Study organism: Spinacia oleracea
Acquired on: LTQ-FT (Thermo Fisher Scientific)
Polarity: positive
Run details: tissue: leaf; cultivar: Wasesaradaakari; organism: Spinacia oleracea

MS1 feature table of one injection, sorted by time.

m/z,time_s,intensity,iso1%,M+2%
789.745,2108,1.7e4,-,-
681.146,2108,1.6e4,-,-
552.826,2108,1.5e4,-,-
394.878,2108,1.2e4,-,-
425.252,2108,1.2e4,-,-
460.689,2108,1.2e4,-,-
551.854,2110,1.0e4,-,-
308.001,2112,1.6e4,-,-
614.273,2113,1.4e4,-,-
614.280,2119,1.7e4,-,-
789.781,2119,1.4e4,-,-
394.895,2119,1.1e4,-,-
921.410,2119,1.0e4,-,-
614.290,2120,1.6e4,-,-
552.862,2120,1.3e4,-,-
1105.687,2120,1.1e4,-,-
425.272,2120,9.9e3,-,-
460.711,2120,9.5e3,-,-
394.884,2124,1.1e4,-,-
1382.040,2125,1.2e4,-,-
1105.654,2125,1.2e4,-,-
614.249,2125,8.5e3,-,-
691.045,2127,2.0e4,-,-
614.259,2127,1.7e4,-,-
552.835,2127,1.6e4,-,-
309.998,2127,1.6e4,-,-
789.761,2127,1.5e4,-,-
394.889,2127,1.2e4,-,-
921.383,2127,1.2e4,-,-
1105.643,2127,1.1e4,-,-
502.579,2127,1.1e4,-,-
425.263,2127,1.1e4,-,-
460.698,2127,1.0e4,-,-
490.294,2129,2.4e4,18,-
614.265,2129,1.9e4,-,-
552.841,2129,1.5e4,-,-
502.584,2129,1.3e4,-,-
460.703,2129,1.1e4,-,-
617.421,2131,1.3e4,60,-
614.278,2136,1.9e4,-,-
502.591,2136,1.1e4,-,-
378.030,2136,9.7e3,-,-
651.360,2136,8.7e3,-,-
368.569,2136,8.1e3,-,-
236.184,2138,2.6e4,-,-
382.030,2138,8.6e3,-,-
691.036,2139,1.0e4,-,-
649.396,2141,2.6e4,50,-
691.059,2144,2.0e4,-,-
552.849,2144,1.5e4,-,-
478.294,2144,9.8e3,-,-
308.001,2146,2.0e4,16,-
614.294,2150,1.7e4,-,-
395.243,2150,1.2e4,-,-
921.430,2150,9.9e3,-,-
394.903,2150,9.0e3,-,-
308.001,2151,2.0e4,-,-
381.036,2151,1.4e4,-,-
378.030,2151,8.8e3,-,-
607.266,2153,1.2e4,-,-
502.599,2153,1.1e4,-,-
691.064,2155,2.1e4,-,-
614.282,2155,2.1e4,-,-
552.855,2155,1.7e4,-,-
1382.090,2155,1.3e4,-,-
460.712,2155,1.2e4,-,-
425.273,2155,1.1e4,-,-
368.570,2155,9.2e3,-,-
236.184,2157,2.7e4,11,-
789.779,2157,1.6e4,-,-
394.900,2157,1.2e4,-,-
502.592,2157,1.2e4,-,-
914.513,2157,9.0e3,49,-
368.575,2157,8.8e3,-,-
439.358,2157,8.1e3,-,-
691.047,2162,1.7e4,-,-
1382.056,2162,1.2e4,-,-
394.888,2162,1.1e4,-,-
760.642,2162,1.0e4,-,-
425.266,2162,9.6e3,-,-
502.582,2162,9.6e3,-,-
460.702,2162,9.1e3,-,-
614.264,2164,1.4e4,-,-
1461.768,2164,1.3e4,-,-
425.262,2164,8.3e3,-,-
249.206,2164,8.2e3,-,-
1455.992,2164,8.2e3,-,-
1499.772,2164,8.1e3,-,-
1462.100,2166,1.5e4,-,-
1125.080,2166,1.3e4,99,-
1461.435,2166,1.2e4,-,-
1499.441,2166,9.9e3,-,-
309.998,2168,1.6e4,-,-
394.896,2168,1.4e4,-,-
1105.664,2168,1.1e4,-,-
617.421,2170,1.6e4,44,-
236.184,2172,2.6e4,-,-
812.420,2172,1.1e4,-,-
308.001,2173,1.5e4,-,-
551.854,2173,1.2e4,-,-
